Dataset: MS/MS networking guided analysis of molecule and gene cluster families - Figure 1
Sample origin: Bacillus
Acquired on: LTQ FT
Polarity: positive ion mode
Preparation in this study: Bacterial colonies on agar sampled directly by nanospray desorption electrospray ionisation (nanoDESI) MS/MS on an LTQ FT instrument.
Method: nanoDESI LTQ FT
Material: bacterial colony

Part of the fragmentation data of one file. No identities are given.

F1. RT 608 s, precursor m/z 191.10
{123.053 16 / 127.148 12 / 129.097 6 / 130.066 12 / 147.108 5 / 172.133 20 / 173.108 100 / 174.155 20 / 182.132 4}

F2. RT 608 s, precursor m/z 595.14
{429.232 14 / 432.211 26 / 447.099 15 / 479.205 17 / 481.341 10 / 495.381 11 / 505.317 11 / 532.267 14 / 534.250 10 / 550.323 24 / 551.326 12 / 558.170 18 / 559.117 10 / 564.263 10 / 576.322 100 / 577.293 60 / 578.316 18 / 585.100 13}

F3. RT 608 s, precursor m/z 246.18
{146.159 23 / 157.055 17 / 158.070 7 / 171.200 7 / 175.188 3 / 189.140 6 / 199.134 100 / 200.140 23 / 201.071 3 / 211.270 3 / 227.167 5 / 228.152 10 / 229.211 66 / 230.269 6}

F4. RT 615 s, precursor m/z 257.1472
{84.107 10 / 129.137 25 / 140.151 52 / 141.050 50 / 142.080 8 / 171.219 11 / 191.101 9 / 198.256 8 / 199.191 41 / 213.207 27 / 214.125 26 / 222.231 21 / 223.278 9 / 240.115 70 / 241.182 100 / 242.174 27 / 243.119 15 / 250.935 8}

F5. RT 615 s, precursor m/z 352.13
{156.159 10 / 226.186 7 / 253.107 15 / 262.221 24 / 263.110 14 / 283.256 22 / 284.324 14 / 291.163 9 / 292.060 17 / 306.045 11 / 307.214 26 / 308.136 14 / 316.343 12 / 321.244 9 / 333.278 50 / 334.211 100 / 335.236 50 / 343.378 26}

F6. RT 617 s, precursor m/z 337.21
{165.190 8 / 174.112 10 / 183.105 53 / 204.232 8 / 216.081 5 / 246.135 7 / 255.141 6 / 274.186 5 / 276.159 6 / 277.175 8 / 290.176 5 / 291.215 5 / 292.157 8 / 300.134 7 / 306.127 7 / 318.177 48 / 319.186 100 / 320.199 10}

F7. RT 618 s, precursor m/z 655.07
{467.179 15 / 492.214 20 / 510.216 16 / 525.340 16 / 526.331 15 / 534.436 12 / 542.313 18 / 554.624 18 / 594.197 13 / 595.373 14 / 596.396 42 / 609.213 16 / 610.306 25 / 618.342 17 / 624.340 19 / 636.298 100 / 637.270 67 / 638.354 24}

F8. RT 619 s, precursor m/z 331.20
{199.166 8 / 211.253 13 / 217.144 13 / 241.172 9 / 242.177 25 / 243.057 9 / 262.102 7 / 264.285 11 / 270.327 7 / 285.105 6 / 286.123 10 / 287.046 10 / 288.210 6 / 294.218 6 / 295.212 32 / 312.116 41 / 313.198 100 / 314.261 10}

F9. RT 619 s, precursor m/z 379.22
{159.142 13 / 231.094 14 / 242.267 100 / 277.121 12 / 307.234 14 / 319.390 13 / 332.199 12 / 333.298 14 / 334.169 16 / 335.160 13 / 342.367 15 / 346.164 15 / 348.140 19 / 360.131 97 / 361.182 78 / 362.170 34 / 369.166 20 / 369.767 16}

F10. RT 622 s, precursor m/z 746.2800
{403.102 25 / 527.383 26 / 543.265 13 / 583.314 14 / 614.402 14 / 617.379 13 / 624.952 25 / 626.269 16 / 631.325 14 / 684.832 16 / 701.317 22 / 702.328 25 / 709.344 18 / 710.389 14 / 727.385 74 / 728.348 100 / 729.303 25 / 736.114 17}

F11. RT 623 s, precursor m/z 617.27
{454.297 12 / 470.496 13 / 476.277 12 / 485.302 11 / 487.175 13 / 496.447 13 / 501.328 15 / 503.134 11 / 555.733 11 / 557.315 25 / 558.371 24 / 572.553 23 / 573.411 18 / 580.354 24 / 598.306 100 / 599.295 52 / 600.267 16 / 607.491 16}

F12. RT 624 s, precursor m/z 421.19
{242.170 20 / 287.145 46 / 304.209 31 / 325.015 15 / 333.165 20 / 334.183 14 / 347.098 12 / 353.207 18 / 354.306 19 / 376.230 29 / 377.226 15 / 384.300 19 / 390.325 14 / 402.228 100 / 403.181 86 / 404.185 30 / 411.401 47 / 412.444 22}

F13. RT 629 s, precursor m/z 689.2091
{347.199 35 / 355.214 6 / 356.241 5 / 365.169 28 / 366.246 3 / 467.259 6 / 509.243 100 / 510.275 17 / 516.624 23 / 517.419 14 / 527.177 85 / 528.197 17 / 569.316 9 / 629.227 68 / 630.255 15 / 670.328 8 / 671.263 27 / 672.308 10}

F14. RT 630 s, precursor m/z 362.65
{226.185 14 / 246.164 17 / 249.201 18 / 263.331 11 / 273.211 15 / 281.238 21 / 302.146 10 / 316.230 15 / 317.235 13 / 319.259 30 / 326.090 16 / 327.223 16 / 343.241 13 / 344.200 80 / 345.196 100 / 346.284 12 / 353.113 43 / 354.088 34}

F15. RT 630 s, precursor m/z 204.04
{84.113 7 / 118.156 6 / 129.144 68 / 130.051 7 / 136.172 33 / 140.187 10 / 157.141 18 / 158.207 28 / 160.128 5 / 167.185 3 / 168.119 6 / 169.157 4 / 183.153 7 / 185.130 51 / 186.134 100 / 187.125 27 / 191.889 8 / 192.827 7}

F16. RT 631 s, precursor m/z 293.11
{118.082 50 / 147.099 4 / 156.128 6 / 175.117 24 / 176.058 6 / 204.180 9 / 205.224 4 / 206.149 4 / 222.170 43 / 246.068 7 / 247.156 20 / 248.150 6 / 249.246 11 / 274.183 28 / 275.199 100 / 276.204 16 / 283.144 6 / 283.931 10}

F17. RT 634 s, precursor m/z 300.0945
{152.179 24 / 200.226 19 / 211.009 76 / 226.233 23 / 227.155 20 / 228.119 17 / 241.171 100 / 242.246 17 / 253.297 16 / 255.117 39 / 256.312 25 / 269.961 20 / 271.175 78 / 281.152 100 / 282.162 62 / 283.306 32 / 290.262 19 / 290.916 25}

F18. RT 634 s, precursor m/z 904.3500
{399.075 32 / 561.176 17 / 689.404 15 / 701.541 25 / 754.617 15 / 782.967 27 / 787.421 16 / 803.321 24 / 841.424 15 / 842.955 19 / 859.247 22 / 860.222 26 / 867.332 19 / 868.455 19 / 884.708 31 / 885.467 67 / 886.334 100 / 887.328 54}

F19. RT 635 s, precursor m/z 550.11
{206.904 33 / 208.065 14 / 419.355 9 / 420.350 10 / 429.132 35 / 430.203 19 / 434.419 9 / 437.488 10 / 489.138 12 / 505.308 12 / 513.301 9 / 527.501 37 / 531.269 69 / 532.335 44 / 533.379 15 / 534.553 18 / 540.120 100 / 541.027 34}

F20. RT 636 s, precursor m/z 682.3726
{445.189 16 / 518.301 24 / 527.249 31 / 534.235 31 / 552.389 34 / 553.418 19 / 566.346 22 / 621.110 33 / 622.214 22 / 624.223 18 / 637.160 33 / 638.305 28 / 639.198 16 / 646.510 21 / 651.209 18 / 663.314 100 / 664.336 82 / 665.275 28}

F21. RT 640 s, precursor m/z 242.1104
{153.086 4 / 165.102 16 / 183.068 100 / 184.073 3 / 194.196 14 / 212.178 6 / 223.197 7 / 224.107 25 / 225.195 59}

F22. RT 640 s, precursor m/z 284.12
{153.193 13 / 207.098 93 / 225.068 100 / 236.152 28 / 237.108 5 / 239.156 3 / 254.135 30 / 265.179 13 / 266.142 33 / 267.168 8}

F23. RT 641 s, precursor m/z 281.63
{136.147 6 / 165.203 7 / 191.208 7 / 207.164 7 / 209.180 47 / 210.157 100 / 211.100 7 / 235.178 15 / 236.179 31 / 237.300 10 / 240.233 5 / 251.194 11 / 252.309 8 / 263.217 39 / 264.219 27 / 265.115 15 / 266.067 6 / 272.298 6}

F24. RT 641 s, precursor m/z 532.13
{369.242 16 / 385.306 13 / 400.259 10 / 401.283 23 / 403.253 21 / 411.048 62 / 412.114 17 / 417.458 12 / 470.149 11 / 471.083 38 / 472.109 14 / 473.063 10 / 474.146 14 / 487.338 14 / 495.170 15 / 513.211 100 / 514.242 69 / 522.322 45}

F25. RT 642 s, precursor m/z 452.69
{289.197 15 / 290.221 22 / 305.220 13 / 323.209 13 / 331.267 16 / 362.044 13 / 363.224 13 / 406.176 22 / 407.264 19 / 408.231 27 / 415.329 13 / 416.253 15 / 421.310 16 / 422.269 17 / 433.266 81 / 434.223 100 / 435.201 38 / 443.517 24}

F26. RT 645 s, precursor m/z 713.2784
{208.130 39 / 527.212 86 / 540.728 13 / 543.115 32 / 564.336 17 / 566.119 15 / 592.162 35 / 597.493 19 / 612.354 17 / 627.817 13 / 652.123 16 / 666.010 15 / 669.367 16 / 676.173 18 / 682.416 12 / 694.322 100 / 695.338 61 / 696.422 28}

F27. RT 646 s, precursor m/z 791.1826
{467.133 19 / 527.175 16 / 528.392 22 / 562.389 14 / 628.459 14 / 629.291 16 / 670.162 22 / 671.250 27 / 672.113 17 / 675.305 14 / 701.151 18 / 731.292 31 / 743.962 21 / 746.254 24 / 747.363 21 / 772.314 100 / 773.346 90 / 774.295 22}

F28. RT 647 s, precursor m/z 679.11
{336.098 22 / 397.306 40 / 426.240 47 / 507.215 100 / 515.718 19 / 516.511 20 / 517.403 18 / 527.249 48 / 558.274 25 / 560.274 23 / 588.208 18 / 597.228 24 / 634.276 18 / 642.296 25 / 659.567 24 / 660.313 90 / 661.246 72 / 662.214 27}

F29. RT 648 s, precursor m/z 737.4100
{506.419 18 / 543.181 18 / 551.660 21 / 574.298 15 / 589.231 17 / 607.393 23 / 608.483 15 / 616.244 19 / 621.183 17 / 677.209 20 / 692.385 18 / 693.280 21 / 700.347 16 / 714.638 29 / 718.283 79 / 719.310 100 / 720.247 33 / 728.180 18}

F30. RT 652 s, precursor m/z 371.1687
{199.173 12 / 220.101 4 / 223.098 3 / 240.251 9 / 242.200 5 / 254.163 100 / 257.198 4 / 282.150 6 / 324.243 5 / 334.387 3 / 335.226 4 / 340.332 3 / 352.219 32 / 353.214 66 / 354.172 13 / 361.034 7 / 361.976 6 / 362.724 5}

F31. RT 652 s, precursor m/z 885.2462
{380.148 15 / 539.292 19 / 542.018 24 / 543.153 60 / 685.112 14 / 755.554 19 / 756.344 15 / 767.294 15 / 825.332 15 / 839.613 17 / 840.437 24 / 841.342 26 / 842.397 16 / 848.484 16 / 865.516 35 / 866.373 78 / 867.378 100 / 868.358 31}

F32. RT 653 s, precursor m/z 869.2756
{511.531 17 / 527.261 100 / 682.284 16 / 688.344 17 / 706.190 16 / 707.132 20 / 722.277 17 / 738.656 20 / 748.929 20 / 753.503 23 / 778.870 20 / 795.177 23 / 803.789 17 / 808.155 78 / 809.191 30 / 850.459 71 / 851.633 53 / 852.406 22}

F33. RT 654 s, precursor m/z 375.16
{243.260 11 / 246.178 18 / 254.165 13 / 285.262 16 / 293.056 26 / 314.255 15 / 316.256 11 / 328.133 20 / 329.207 14 / 330.244 33 / 331.142 15 / 338.171 13 / 339.307 14 / 344.054 15 / 356.165 100 / 357.190 74 / 358.179 27 / 364.896 13}

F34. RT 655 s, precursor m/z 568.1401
{226.177 21 / 405.287 23 / 421.195 20 / 436.114 16 / 438.279 28 / 439.351 21 / 447.196 25 / 452.291 23 / 454.299 18 / 507.119 15 / 509.280 27 / 523.606 32 / 532.269 19 / 549.219 100 / 550.210 83 / 551.269 25 / 557.977 20 / 566.599 38}

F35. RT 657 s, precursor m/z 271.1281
{165.174 8 / 200.124 100 / 207.176 6 / 211.244 6 / 225.163 7 / 227.105 21 / 253.181 13}

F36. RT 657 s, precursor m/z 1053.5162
{685.499 5 / 730.618 4 / 827.453 6 / 924.575 14 / 925.580 5 / 981.588 5 / 991.623 5 / 992.553 4 / 1007.652 5 / 1008.785 17 / 1009.575 50 / 1010.563 17 / 1023.632 11 / 1025.494 100 / 1026.641 27 / 1035.528 46 / 1036.558 33 / 1037.631 5}

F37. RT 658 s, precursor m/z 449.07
{156.120 4 / 163.108 4 / 222.997 69 / 283.101 3 / 328.923 7 / 334.094 3 / 365.273 8 / 381.159 42 / 402.976 100 / 404.237 4 / 430.194 13 / 431.186 8 / 432.177 3 / 438.996 4 / 440.021 3}

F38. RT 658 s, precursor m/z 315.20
{196.192 13 / 208.186 67 / 227.262 4 / 230.232 4 / 244.083 4 / 246.168 4 / 254.311 4 / 267.149 21 / 269.162 3 / 270.235 3 / 278.228 15 / 279.193 10 / 296.205 52 / 297.202 100 / 298.147 11}

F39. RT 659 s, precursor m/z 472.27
{140.114 55 / 225.253 12 / 325.279 12 / 351.068 14 / 352.118 11 / 358.403 11 / 388.300 13 / 411.239 11 / 412.204 11 / 427.312 13 / 428.242 15 / 435.230 17 / 436.361 12 / 453.282 100 / 454.260 92 / 455.213 18 / 462.462 15 / 463.430 15}

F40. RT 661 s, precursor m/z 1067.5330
{744.568 5 / 841.561 5 / 894.621 5 / 938.671 10 / 939.571 7 / 995.692 6 / 1005.647 6 / 1006.586 5 / 1021.732 6 / 1022.753 18 / 1023.577 55 / 1024.583 27 / 1037.633 12 / 1039.548 100 / 1040.578 50 / 1049.540 41 / 1050.531 47 / 1051.610 13}

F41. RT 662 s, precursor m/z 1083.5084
{760.485 5 / 829.490 5 / 910.618 7 / 954.508 18 / 1011.560 8 / 1022.541 5 / 1037.566 5 / 1038.555 22 / 1039.558 68 / 1040.655 30 / 1053.586 13 / 1054.706 29 / 1055.581 100 / 1056.558 55 / 1064.671 12 / 1065.506 45 / 1066.511 46 / 1067.573 12}

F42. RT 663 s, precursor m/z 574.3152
{232.132 16 / 355.341 25 / 411.260 15 / 426.422 16 / 427.295 15 / 444.471 16 / 445.278 16 / 453.126 20 / 458.330 22 / 462.181 15 / 512.283 19 / 513.305 18 / 527.067 69 / 527.992 21 / 529.207 18 / 555.243 81 / 556.323 100 / 557.319 33}

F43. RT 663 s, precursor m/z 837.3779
{331.157 32 / 332.086 26 / 333.250 18 / 494.157 19 / 527.376 18 / 569.199 16 / 629.251 15 / 664.448 15 / 689.195 25 / 705.562 15 / 722.376 15 / 777.299 18 / 792.297 22 / 793.396 26 / 801.407 19 / 818.351 100 / 819.401 89 / 820.361 39}

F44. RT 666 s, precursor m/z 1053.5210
{686.476 5 / 731.473 4 / 881.587 5 / 925.539 18 / 926.497 5 / 982.625 6 / 992.489 7 / 1008.615 5 / 1009.872 20 / 1010.594 46 / 1011.590 20 / 1024.559 14 / 1026.479 100 / 1027.556 31 / 1028.598 4 / 1036.483 48 / 1037.505 40 / 1038.530 12}

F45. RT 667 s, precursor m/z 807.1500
{464.164 15 / 483.195 16 / 544.481 29 / 563.556 17 / 644.367 14 / 645.387 15 / 659.307 15 / 660.270 24 / 734.393 14 / 745.684 15 / 747.344 16 / 759.996 19 / 762.292 23 / 763.439 17 / 770.576 15 / 788.179 91 / 789.275 100 / 790.255 25}

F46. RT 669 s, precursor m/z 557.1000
{394.379 32 / 396.410 34 / 409.295 14 / 427.180 18 / 437.088 14 / 443.136 26 / 485.352 15 / 496.416 25 / 497.192 23 / 498.392 17 / 510.255 28 / 511.074 15 / 512.314 25 / 534.285 26 / 538.200 100 / 539.210 90 / 540.132 26 / 547.167 46}

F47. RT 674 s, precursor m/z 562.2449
{219.195 19 / 220.190 14 / 441.270 16 / 446.242 15 / 460.384 17 / 477.106 16 / 502.363 16 / 514.973 15 / 516.378 16 / 517.392 30 / 519.304 16 / 525.160 14 / 526.267 16 / 532.549 15 / 543.308 100 / 544.259 66 / 545.347 17 / 551.925 19}

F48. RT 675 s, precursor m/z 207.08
{118.062 3 / 123.010 20 / 147.037 4 / 162.191 6 / 163.158 6 / 179.089 3 / 180.206 8 / 188.230 17 / 189.109 100 / 190.197 14 / 198.933 4}

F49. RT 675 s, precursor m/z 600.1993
{266.145 16 / 283.233 15 / 299.328 12 / 301.187 86 / 437.057 14 / 443.190 10 / 484.145 20 / 486.219 11 / 518.014 10 / 525.083 12 / 527.237 18 / 541.089 19 / 555.285 20 / 556.379 16 / 581.256 100 / 582.290 37 / 583.447 12 / 590.073 15}

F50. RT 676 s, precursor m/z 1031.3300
{527.318 100 / 589.133 11 / 688.006 10 / 754.349 21 / 786.453 10 / 787.667 11 / 868.276 18 / 869.327 35 / 969.317 11 / 970.367 57 / 971.324 30 / 988.439 11 / 995.516 30 / 997.485 29 / 1001.421 43 / 1012.335 13 / 1013.425 94 / 1014.484 49}

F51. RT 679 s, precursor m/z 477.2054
{152.178 11 / 226.282 11 / 314.209 45 / 316.257 15 / 327.306 10 / 361.236 18 / 387.169 95 / 405.271 18 / 416.245 15 / 419.190 13 / 430.153 11 / 432.119 15 / 433.351 15 / 440.202 19 / 458.194 100 / 459.214 79 / 460.360 16 / 467.795 30}

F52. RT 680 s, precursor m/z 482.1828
{302.852 11 / 319.274 28 / 361.128 12 / 369.206 11 / 382.409 13 / 383.214 18 / 421.263 15 / 422.224 12 / 423.236 23 / 433.196 11 / 437.253 21 / 438.359 19 / 451.358 11 / 452.406 13 / 463.240 100 / 464.207 61 / 465.321 17 / 472.475 21}

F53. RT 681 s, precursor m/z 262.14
{131.146 100 / 244.140 47 / 245.195 4}

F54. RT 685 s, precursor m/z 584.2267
{420.432 18 / 421.308 23 / 436.377 16 / 454.190 15 / 455.226 29 / 468.337 22 / 469.315 25 / 470.346 36 / 509.143 22 / 539.338 30 / 540.252 16 / 553.268 18 / 554.308 17 / 565.220 100 / 566.217 79 / 567.255 29 / 573.932 16 / 574.588 21}

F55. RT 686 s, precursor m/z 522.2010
{179.222 10 / 331.082 31 / 359.097 10 / 375.322 11 / 401.281 14 / 402.240 9 / 406.285 13 / 407.352 12 / 433.253 11 / 477.194 21 / 478.363 13 / 485.294 23 / 491.055 10 / 503.259 100 / 504.309 50 / 505.320 23 / 512.089 99 / 513.035 22}

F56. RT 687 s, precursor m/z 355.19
{165.137 7 / 183.120 20 / 195.173 6 / 218.250 5 / 224.164 24 / 231.232 3 / 248.210 7 / 249.266 3 / 266.273 8 / 273.112 5 / 289.222 9 / 301.272 3 / 319.197 37 / 320.281 4 / 336.237 8 / 337.283 100 / 338.349 9 / 345.201 5}

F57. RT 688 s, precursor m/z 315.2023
{224.202 5 / 246.093 3 / 268.143 3 / 276.184 3 / 277.320 27 / 294.157 17 / 295.190 100 / 296.163 7 / 303.340 5}

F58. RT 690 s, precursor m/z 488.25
{325.358 12 / 356.326 17 / 357.344 13 / 373.249 14 / 388.373 11 / 398.124 20 / 413.353 12 / 420.301 15 / 427.368 11 / 443.333 18 / 444.233 18 / 451.354 13 / 452.399 17 / 469.318 100 / 470.236 97 / 471.175 29 / 478.132 18 / 479.069 19}

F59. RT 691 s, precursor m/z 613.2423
{368.205 14 / 450.299 20 / 481.302 11 / 483.345 15 / 497.278 28 / 499.430 17 / 528.127 17 / 544.201 12 / 568.261 28 / 569.300 20 / 570.313 11 / 576.230 13 / 577.377 12 / 582.255 21 / 594.241 100 / 595.230 70 / 596.181 28 / 603.713 15}

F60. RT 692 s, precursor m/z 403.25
{140.174 12 / 242.126 7 / 272.334 7 / 285.300 12 / 286.283 9 / 288.344 8 / 312.155 7 / 313.151 7 / 315.162 10 / 343.324 5 / 344.243 7 / 358.151 9 / 359.209 8 / 360.297 5 / 367.224 11 / 384.276 100 / 385.274 65 / 386.216 15}

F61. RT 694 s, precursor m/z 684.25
{527.311 23 / 536.162 19 / 537.089 18 / 555.268 16 / 563.334 18 / 568.397 18 / 593.162 19 / 598.862 16 / 611.122 20 / 623.141 18 / 637.095 28 / 638.373 16 / 639.293 32 / 640.234 16 / 641.377 21 / 665.190 100 / 666.298 58 / 667.369 34}

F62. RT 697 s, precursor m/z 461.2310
{242.235 18 / 298.245 18 / 329.317 18 / 340.240 20 / 340.993 21 / 343.316 19 / 345.367 15 / 347.012 16 / 401.144 17 / 402.326 14 / 414.147 16 / 416.204 19 / 417.374 26 / 425.213 13 / 442.294 100 / 443.265 63 / 444.262 21 / 451.533 26}

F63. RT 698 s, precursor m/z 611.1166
{223.091 17 / 268.119 11 / 366.166 19 / 367.024 26 / 382.352 7 / 402.960 14 / 445.202 21 / 464.178 9 / 504.944 11 / 527.239 100 / 543.165 89 / 564.992 77 / 567.317 8 / 574.336 8 / 592.299 28 / 593.302 30 / 594.411 14 / 601.184 8}

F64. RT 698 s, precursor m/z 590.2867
{427.388 15 / 443.262 14 / 459.224 13 / 469.086 18 / 470.103 14 / 474.181 36 / 475.321 23 / 476.388 13 / 499.239 18 / 508.288 20 / 518.163 14 / 529.169 16 / 545.231 29 / 553.183 14 / 554.423 14 / 571.219 100 / 572.271 96 / 573.290 18}

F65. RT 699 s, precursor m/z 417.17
{226.117 17 / 271.170 13 / 303.185 24 / 327.128 14 / 349.034 17 / 370.119 13 / 371.112 17 / 372.207 18 / 373.169 17 / 380.092 14 / 381.172 18 / 386.268 15 / 398.235 100 / 399.228 79 / 400.173 29 / 407.260 16 / 408.117 17 / 408.979 13}

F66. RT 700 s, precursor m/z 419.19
{283.127 8 / 297.239 19 / 301.301 8 / 315.281 53 / 324.992 62 / 330.218 8 / 333.132 100 / 338.288 8 / 372.243 8 / 373.285 8 / 374.273 13 / 375.202 8 / 388.239 13 / 400.225 54 / 401.285 52 / 402.275 15 / 408.981 16 / 410.073 23}

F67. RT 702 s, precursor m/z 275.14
{118.118 18 / 129.137 12 / 156.186 78 / 157.061 100 / 158.162 62 / 167.197 15 / 175.213 10 / 186.206 49 / 191.062 25 / 206.839 17 / 214.842 11 / 228.136 44 / 229.140 15 / 238.146 12 / 256.136 49 / 257.158 46 / 258.205 37 / 259.293 29}

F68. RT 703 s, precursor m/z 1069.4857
{843.574 6 / 939.555 9 / 940.530 16 / 941.605 6 / 1007.442 7 / 1023.762 13 / 1024.590 42 / 1025.527 54 / 1026.507 22 / 1038.576 8 / 1039.548 13 / 1040.639 63 / 1041.572 100 / 1042.541 36 / 1050.577 32 / 1051.561 55 / 1052.574 38 / 1053.634 6}

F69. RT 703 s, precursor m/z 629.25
{466.191 18 / 467.246 36 / 500.299 20 / 507.921 16 / 509.339 24 / 513.289 33 / 527.297 18 / 567.587 17 / 569.170 64 / 570.236 25 / 582.306 17 / 583.594 19 / 584.315 35 / 598.168 31 / 599.399 19 / 610.299 100 / 611.246 99 / 612.212 33}

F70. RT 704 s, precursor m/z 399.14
{250.159 100 / 264.157 4 / 265.179 11 / 298.148 44 / 331.102 8 / 336.347 4 / 380.213 18 / 381.197 14 / 382.124 6 / 390.439 4}

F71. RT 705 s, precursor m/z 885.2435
{382.084 14 / 543.224 63 / 544.227 82 / 689.293 14 / 724.463 16 / 739.520 15 / 757.369 17 / 787.655 12 / 825.448 15 / 826.287 16 / 840.172 12 / 842.418 28 / 843.355 17 / 844.307 13 / 867.427 27 / 868.410 100 / 869.335 69 / 870.405 24}

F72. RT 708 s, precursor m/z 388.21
{227.169 6 / 242.174 10 / 270.274 33 / 271.159 10 / 272.277 6 / 297.128 6 / 299.186 10 / 328.183 6 / 342.160 8 / 343.232 10 / 344.175 6 / 351.326 7 / 352.294 8 / 369.244 56 / 370.213 100 / 371.310 13 / 378.248 11 / 378.950 14}

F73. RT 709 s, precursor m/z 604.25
{380.103 49 / 422.243 36 / 441.253 17 / 472.162 16 / 474.314 16 / 483.159 18 / 488.346 33 / 490.324 24 / 511.388 19 / 527.207 78 / 543.085 36 / 545.326 19 / 559.387 22 / 560.298 16 / 567.181 21 / 585.387 100 / 586.421 60 / 587.343 17}

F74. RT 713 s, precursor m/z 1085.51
{858.498 6 / 955.514 18 / 956.540 10 / 1012.541 6 / 1038.691 6 / 1039.778 19 / 1040.587 60 / 1041.547 38 / 1042.551 12 / 1054.387 14 / 1055.696 16 / 1056.552 100 / 1057.538 57 / 1058.545 21 / 1066.505 44 / 1067.508 47 / 1068.458 23 / 1069.570 6}
